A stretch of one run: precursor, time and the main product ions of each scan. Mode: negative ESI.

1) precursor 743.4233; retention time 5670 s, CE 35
507.439, 100 | 279.227, 12

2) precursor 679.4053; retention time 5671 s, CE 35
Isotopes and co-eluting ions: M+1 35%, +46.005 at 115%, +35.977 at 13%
661.593, 4 | 485.143, 14 | 447.258, 53 | 429.346, 42 | 253.128, 4 | 249.279, 72 | 211.105, 100

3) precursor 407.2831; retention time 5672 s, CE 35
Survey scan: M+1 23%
389.333, 100 | 343.375, 7 | 329.334, 3

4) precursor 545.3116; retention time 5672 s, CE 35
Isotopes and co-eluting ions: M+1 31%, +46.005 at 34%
538.092, 6 | 527.478, 38 | 526.805, 15 | 525.453, 6 | 517.523, 7 | 515.452, 21 | 501.313, 11 | 500.436, 6 | 491.501, 10 | 481.063, 36 | 471.697, 27 | 443.276, 8 | 439.384, 22 | 421.206, 21 | 419.001, 12 | 417.456, 16 | 415.486, 11 | 414.342, 6 | 379.211, 29 | 377.140, 8 | 349.320, 33 | 340.780, 5 | 320.302, 4 | 319.153, 100 | 305.975, 4 | 301.211, 18 | 291.172, 64 | 269.000, 5 | 161.152, 6

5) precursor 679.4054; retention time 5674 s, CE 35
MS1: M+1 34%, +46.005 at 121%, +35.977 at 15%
635.365, 5 | 485.248, 8 | 447.286, 62 | 443.522, 4 | 429.270, 59 | 415.421, 6 | 253.059, 6 | 249.195, 79 | 235.177, 3 | 211.216, 100

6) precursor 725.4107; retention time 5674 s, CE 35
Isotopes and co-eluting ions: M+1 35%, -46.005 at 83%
708.940, 3 | 680.267, 74 | 679.275, 100 | 579.837, 3 | 447.300, 7 | 249.064, 4 | 211.035, 4

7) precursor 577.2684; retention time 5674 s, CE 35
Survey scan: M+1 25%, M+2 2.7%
532.687, 3 | 521.338, 5 | 317.205, 3 | 299.086, 74 | 277.262, 9 | 225.061, 100 | 207.080, 5 | 165.010, 5

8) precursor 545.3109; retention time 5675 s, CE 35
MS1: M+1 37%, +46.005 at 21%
535.110, 3 | 527.982, 8 | 526.857, 3 | 503.485, 4 | 483.313, 5 | 481.326, 4 | 480.694, 20 | 420.997, 6 | 379.413, 5 | 349.074, 18 | 318.933, 55 | 313.307, 5 | 293.084, 6 | 291.303, 29 | 277.221, 100 | 270.143, 5 | 268.059, 6 | 193.054, 6

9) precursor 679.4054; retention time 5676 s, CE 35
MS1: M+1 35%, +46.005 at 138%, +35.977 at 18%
635.337, 3 | 485.128, 14 | 447.280, 58 | 443.397, 3 | 429.261, 55 | 415.409, 12 | 253.121, 7 | 249.188, 85 | 211.131, 100

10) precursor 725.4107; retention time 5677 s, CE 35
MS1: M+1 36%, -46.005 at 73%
680.301, 55 | 679.271, 100 | 447.222, 7 | 211.240, 5

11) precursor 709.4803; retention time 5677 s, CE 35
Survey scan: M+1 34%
448.360, 3 | 447.296, 13 | 280.246, 29 | 279.244, 100

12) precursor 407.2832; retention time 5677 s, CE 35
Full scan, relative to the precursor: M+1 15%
389.331, 100 | 343.381, 9

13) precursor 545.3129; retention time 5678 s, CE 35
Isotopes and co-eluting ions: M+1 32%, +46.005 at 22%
501.167, 9 | 481.044, 12 | 421.343, 8 | 379.290, 6 | 349.217, 10 | 319.109, 34 | 301.251, 8 | 291.299, 11 | 277.267, 100 | 268.991, 6

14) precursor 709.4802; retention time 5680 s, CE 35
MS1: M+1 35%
447.248, 6 | 280.348, 29 | 279.291, 100

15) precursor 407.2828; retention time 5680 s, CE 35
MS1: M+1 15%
389.353, 100 | 343.293, 8

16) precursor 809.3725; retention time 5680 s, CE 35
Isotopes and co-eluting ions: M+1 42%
794.164, 23 | 792.800, 29 | 791.085, 26 | 773.148, 21 | 765.527, 68 | 764.277, 49 | 761.511, 13 | 755.405, 14 | 745.219, 26 | 734.808, 17 | 729.711, 22 | 710.678, 22 | 708.816, 64 | 654.489, 16 | 636.255, 21 | 635.368, 12 | 582.456, 7 | 577.354, 100 | 570.295, 20 | 559.614, 10 | 555.892, 37 | 552.313, 9 | 515.001, 11 | 493.156, 12 | 436.523, 14 | 397.980, 17 | 370.990, 14 | 291.056, 13 | 287.034, 23 | 279.873, 18

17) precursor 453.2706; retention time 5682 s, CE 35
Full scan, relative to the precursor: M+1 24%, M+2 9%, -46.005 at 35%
434.964, 6 | 407.408, 100

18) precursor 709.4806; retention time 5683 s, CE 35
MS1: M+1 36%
448.318, 5 | 447.331, 14 | 280.293, 23 | 279.258, 100

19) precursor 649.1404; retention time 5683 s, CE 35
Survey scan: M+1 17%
631.769, 4 | 631.024, 25 | 628.932, 5 | 620.567, 7 | 617.458, 3 | 613.597, 9 | 605.238, 100 | 573.626, 19 | 539.521, 4 | 507.883, 4 | 476.463, 4 | 424.232, 4 | 387.110, 7 | 313.271, 4 | 285.085, 6 | 229.277, 4

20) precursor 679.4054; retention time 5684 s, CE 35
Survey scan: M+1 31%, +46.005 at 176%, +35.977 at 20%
662.418, 5 | 658.756, 5 | 651.590, 7 | 636.222, 9 | 634.364, 6 | 486.164, 19 | 484.999, 9 | 448.267, 36 | 447.168, 57 | 444.540, 7 | 430.351, 41 | 429.250, 52 | 416.335, 18 | 402.299, 3 | 254.247, 8 | 253.025, 14 | 250.302, 48 | 249.187, 70 | 235.119, 12 | 212.158, 44 | 211.124, 100

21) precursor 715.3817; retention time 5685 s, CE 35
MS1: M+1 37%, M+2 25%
697.551, 6 | 679.328, 100 | 447.196, 8 | 429.348, 10 | 297.155, 4 | 211.090, 9

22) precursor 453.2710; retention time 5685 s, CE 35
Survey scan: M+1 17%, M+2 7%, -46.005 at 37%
407.363, 100

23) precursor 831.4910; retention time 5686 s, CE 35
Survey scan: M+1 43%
813.481, 4 | 811.998, 3 | 796.594, 4 | 795.390, 14 | 787.945, 4 | 772.789, 3 | 761.807, 20 | 737.901, 3 | 734.028, 21 | 721.534, 11 | 719.689, 3 | 695.470, 6 | 693.662, 8 | 685.705, 3 | 665.359, 14 | 645.379, 5 | 637.590, 18 | 621.581, 7 | 610.575, 11 | 609.422, 12 | 579.465, 5 | 576.544, 13 | 575.463, 60 | 537.476, 100 | 468.523, 3 | 460.701, 8 | 457.492, 4 | 397.263, 5

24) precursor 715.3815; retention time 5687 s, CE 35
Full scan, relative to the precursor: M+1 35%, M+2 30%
697.561, 9 | 679.800, 8 | 679.197, 100 | 569.793, 3 | 467.497, 4 | 447.362, 8 | 429.245, 6 | 211.057, 10

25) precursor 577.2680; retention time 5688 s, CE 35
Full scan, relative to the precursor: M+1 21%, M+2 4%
561.057, 5 | 535.368, 5 | 534.343, 5 | 532.322, 5 | 522.453, 4 | 521.353, 5 | 519.053, 3 | 318.317, 4 | 299.966, 7 | 299.162, 95 | 278.288, 3 | 277.348, 9 | 227.069, 3 | 226.071, 20 | 225.051, 100 | 207.109, 15 | 165.093, 7

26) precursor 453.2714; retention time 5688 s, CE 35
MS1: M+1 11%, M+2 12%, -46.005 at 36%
435.123, 6 | 407.358, 100

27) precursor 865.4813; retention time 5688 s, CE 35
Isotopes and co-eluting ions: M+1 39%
851.333, 41 | 848.988, 14 | 847.559, 8 | 846.653, 15 | 837.245, 17 | 827.857, 27 | 825.427, 7 | 821.880, 21 | 820.951, 100 | 819.288, 91 | 802.669, 9 | 800.717, 26 | 775.315, 11 | 773.729, 11 | 764.188, 11 | 750.463, 53 | 745.224, 34 | 718.067, 18 | 685.355, 15 | 682.306, 12 | 595.657, 19 | 565.436, 52 | 535.485, 10 | 486.560, 8 | 249.266, 9

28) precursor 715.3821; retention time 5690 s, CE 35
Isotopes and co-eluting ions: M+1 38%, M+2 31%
679.365, 100 | 643.431, 5 | 499.246, 3 | 447.270, 9 | 249.216, 10 | 211.177, 6

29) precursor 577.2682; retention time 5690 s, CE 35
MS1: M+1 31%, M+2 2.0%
561.535, 7 | 560.478, 3 | 559.522, 7 | 541.745, 3 | 534.060, 3 | 318.099, 4 | 317.181, 6 | 301.177, 6 | 300.143, 17 | 299.067, 100 | 277.309, 14 | 227.038, 7 | 226.158, 10 | 225.062, 95 | 207.168, 14 | 164.954, 8

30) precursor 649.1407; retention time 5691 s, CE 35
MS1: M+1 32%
632.154, 7 | 631.541, 13 | 630.456, 4 | 617.364, 4 | 607.322, 5 | 605.180, 100 | 603.113, 19 | 595.496, 15 | 593.466, 5 | 589.453, 3 | 587.527, 5 | 585.615, 4 | 573.417, 3 | 290.000, 4 | 289.321, 4 | 282.863, 7

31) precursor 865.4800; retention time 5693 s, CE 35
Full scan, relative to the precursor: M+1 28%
848.741, 21 | 847.688, 32 | 846.712, 100 | 823.658, 4 | 819.912, 32 | 819.293, 81 | 818.678, 37 | 802.458, 26 | 776.822, 19 | 767.404, 6 | 754.066, 10 | 719.729, 22 | 709.443, 45 | 701.654, 15 | 698.272, 18 | 691.501, 14 | 653.019, 31 | 646.405, 20 | 621.088, 10 | 577.673, 10 | 479.549, 11 | 455.873, 18 | 448.392, 8

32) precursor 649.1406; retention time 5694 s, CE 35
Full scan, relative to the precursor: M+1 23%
631.680, 27 | 630.779, 12 | 612.555, 18 | 605.295, 100 | 602.179, 3 | 595.761, 3 | 594.615, 11 | 589.476, 5 | 584.873, 21 | 578.566, 4 | 549.368, 6 | 423.404, 4 | 416.368, 7 | 402.308, 4 | 393.386, 20 | 373.172, 5 | 356.087, 4

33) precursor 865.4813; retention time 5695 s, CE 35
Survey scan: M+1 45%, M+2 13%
851.610, 27 | 847.634, 12 | 847.030, 20 | 840.039, 15 | 833.843, 6 | 823.407, 4 | 822.018, 12 | 821.221, 100 | 820.531, 16 | 819.256, 63 | 789.738, 34 | 731.364, 33 | 719.589, 7 | 718.475, 52 | 683.799, 30 | 678.236, 18 | 674.960, 19 | 631.558, 10 | 629.640, 13 | 609.502, 5 | 585.701, 14 | 512.388, 10 | 391.022, 11 | 318.001, 6 | 309.386, 17 | 269.164, 21

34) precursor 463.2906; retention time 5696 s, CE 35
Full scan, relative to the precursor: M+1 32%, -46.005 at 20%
448.351, 43 | 447.420, 100 | 446.357, 32 | 445.318, 58 | 444.179, 17 | 443.219, 5 | 425.157, 3 | 419.683, 4 | 419.008, 18 | 417.265, 12 | 403.047, 4 | 356.716, 17 | 345.116, 7 | 297.285, 10 | 273.036, 3 | 255.283, 24 | 210.000, 7 | 209.010, 7

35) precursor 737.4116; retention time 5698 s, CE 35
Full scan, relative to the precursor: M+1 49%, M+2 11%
691.312, 100

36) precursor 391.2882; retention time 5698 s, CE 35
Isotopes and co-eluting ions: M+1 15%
374.423, 6 | 373.269, 56 | 345.301, 100 | 337.154, 5 | 327.288, 11

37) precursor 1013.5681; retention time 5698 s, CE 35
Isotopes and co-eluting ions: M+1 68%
998.200, 100 | 995.248, 47 | 993.330, 58 | 981.663, 46 | 976.661, 35 | 975.783, 53 | 969.874, 62 | 969.040, 9 | 883.938, 20 | 869.424, 23 | 832.132, 35 | 760.001, 21 | 727.450, 48 | 711.395, 28 | 638.536, 78

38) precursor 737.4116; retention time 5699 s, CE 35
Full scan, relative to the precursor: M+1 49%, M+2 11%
720.167, 4 | 692.885, 4 | 692.247, 100

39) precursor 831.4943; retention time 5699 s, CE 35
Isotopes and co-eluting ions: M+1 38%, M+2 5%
816.449, 3 | 813.774, 9 | 767.207, 8 | 762.652, 3 | 761.621, 10 | 733.397, 6 | 721.012, 5 | 697.095, 5 | 693.745, 5 | 685.186, 5 | 679.486, 6 | 665.238, 4 | 632.422, 6 | 579.539, 5 | 576.336, 4 | 575.392, 30 | 555.283, 3 | 538.458, 8 | 537.415, 100

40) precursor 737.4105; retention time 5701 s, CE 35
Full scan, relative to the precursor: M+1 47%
691.279, 100

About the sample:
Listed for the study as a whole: Petroselinum crispum, blank sample
Acquired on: LTQ-FT (Thermo Fisher Scientific)
Sample: tissue: shoot; treatment: cultivation shelf grown; organism: Petroselinum crispum; cultivar: Paramount
Dataset: LC-MS analysis of parsley
